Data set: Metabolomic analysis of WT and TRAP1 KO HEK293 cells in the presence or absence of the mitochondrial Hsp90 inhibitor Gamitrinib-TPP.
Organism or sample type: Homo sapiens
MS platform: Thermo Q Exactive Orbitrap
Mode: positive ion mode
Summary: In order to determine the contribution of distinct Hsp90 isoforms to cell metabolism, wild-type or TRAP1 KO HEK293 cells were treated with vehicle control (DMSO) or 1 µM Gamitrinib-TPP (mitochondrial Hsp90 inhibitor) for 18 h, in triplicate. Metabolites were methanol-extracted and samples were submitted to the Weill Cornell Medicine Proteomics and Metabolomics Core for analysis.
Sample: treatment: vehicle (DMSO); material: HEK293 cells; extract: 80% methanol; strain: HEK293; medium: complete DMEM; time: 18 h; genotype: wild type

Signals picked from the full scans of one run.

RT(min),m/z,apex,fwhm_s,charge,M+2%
8.62,94.045,3.9e4,11,-,-
8.62,386.177,3.6e4,9,-,-
8.62,313.125,3.5e4,10,-,-
8.62,241.085,2.8e4,20,-,-
8.62,256.068,2.7e4,7,-,-
8.62,117.102,2.5e4,98,-,-
8.64,239.088,2.1e5,19,-,-
8.64,382.146,1.9e5,11,1,22
8.64,404.127,1.9e5,14,1,16
8.64,384.161,1.1e5,11,1,25
8.64,308.109,7.3e4,17,-,-
8.64,176.008,6.9e4,16,-,-
8.64,555.151,5.3e4,11,-,-
8.64,591.112,5.2e4,14,1,36
8.64,700.172,3.6e4,11,-,-
8.64,374.054,3.3e4,11,-,-
8.64,346.068,3.2e4,19,-,-
8.64,577.134,3.0e4,7,-,-
8.64,257.053,2.9e4,7,-,-
8.64,186.185,2.7e4,69,-,-
8.64,125.025,2.5e4,58,-,-
8.64,527.165,2.4e4,7,-,-
8.64,365.063,2.3e4,15,-,-
8.64,122.060,1.9e4,42,-,-
8.66,138.053,2.3e5,15,-,-
8.66,156.102,1.9e5,16,1,-
8.66,194.118,1.7e5,242,-,-
8.66,440.101,1.7e5,12,1,19
8.66,160.097,1.5e5,19,-,-
8.66,398.123,1.2e5,12,1,-
8.66,326.102,8.9e4,12,-,-
8.66,462.083,8.8e4,15,1,-
8.66,420.123,5.1e4,14,-,-
8.66,214.039,4.3e4,17,-,-
8.66,385.101,4.0e4,16,-,-
8.66,194.085,4.0e4,19,-,-
8.66,426.122,3.5e4,11,-,-
8.66,310.124,3.2e4,12,-,-
8.66,511.188,3.1e4,7,-,-
8.66,288.203,3.0e4,16,-,-
8.66,414.118,2.6e4,10,-,-
8.66,152.032,2.3e4,14,-,-
8.66,334.161,2.1e4,12,-,-
8.66,456.065,2.0e4,16,-,-
8.68,171.095,2.1e5,25,-,-
8.68,250.051,1.6e5,16,-,-
8.68,324.086,1.5e5,15,-,-
8.68,255.065,1.5e5,19,-,-
8.68,476.063,1.4e5,16,1,-
8.68,327.158,1.1e5,16,-,-
8.68,154.026,9.0e4,11,-,-
8.68,549.148,7.6e4,11,-,-
8.68,585.108,6.2e4,12,-,-
8.68,143.082,6.0e4,35,-,-
8.68,201.061,5.8e4,15,-,-
8.68,440.088,5.6e4,15,1,-
8.68,373.975,5.6e4,19,-,-
8.68,327.104,5.2e4,16,-,-
8.68,398.140,4.6e4,10,-,-
8.68,330.091,4.3e4,19,-,-
8.68,338.014,4.2e4,10,-,-
8.68,591.127,3.9e4,7,-,-
8.68,253.116,3.7e4,12,-,-
8.68,198.061,3.6e4,16,-,-
8.68,198.711,3.5e4,12,-,-
8.68,261.088,2.6e4,16,-,-
8.68,194.048,2.6e4,12,-,-
8.68,758.115,2.4e4,9,-,-
8.68,245.149,2.2e4,10,-,-
8.70,157.097,2.4e5,14,-,-
8.70,289.077,1.4e5,15,-,-
8.70,404.140,1.2e5,12,1,-
8.70,231.134,1.1e5,14,-,-
8.70,116.079,1.0e5,12,-,-
8.70,418.107,1.0e5,12,1,-
8.70,605.092,9.9e4,12,1,37
8.70,533.170,8.3e4,10,1,-
8.70,117.077,5.7e4,17,-,-
8.70,412.102,4.9e4,12,-,-
8.70,621.069,4.7e4,11,-,-
8.70,267.095,4.1e4,7,-,-
8.70,451.952,3.4e4,18,-,-
8.70,240.089,3.1e4,20,-,-
8.70,171.090,2.9e4,16,-,-
8.70,756.116,2.7e4,9,-,-
8.70,174.113,2.7e4,39,-,-
8.70,219.019,2.1e4,20,-,-
8.72,204.123,1.6e5,5,-,-
8.72,218.139,1.4e5,6,-,-
8.72,569.131,1.4e5,12,1,34
8.72,192.074,1.2e5,14,-,-
8.72,341.012,1.1e5,16,1,-
8.72,117.076,1.0e5,15,-,-
8.72,454.081,7.7e4,12,-,-
8.72,434.084,7.4e4,12,-,-
8.72,338.066,5.0e4,14,-,-
8.72,171.076,3.7e4,28,-,-
8.72,448.064,3.5e4,15,-,-
8.72,772.093,3.0e4,10,-,-
8.72,362.228,3.0e4,19,-,-
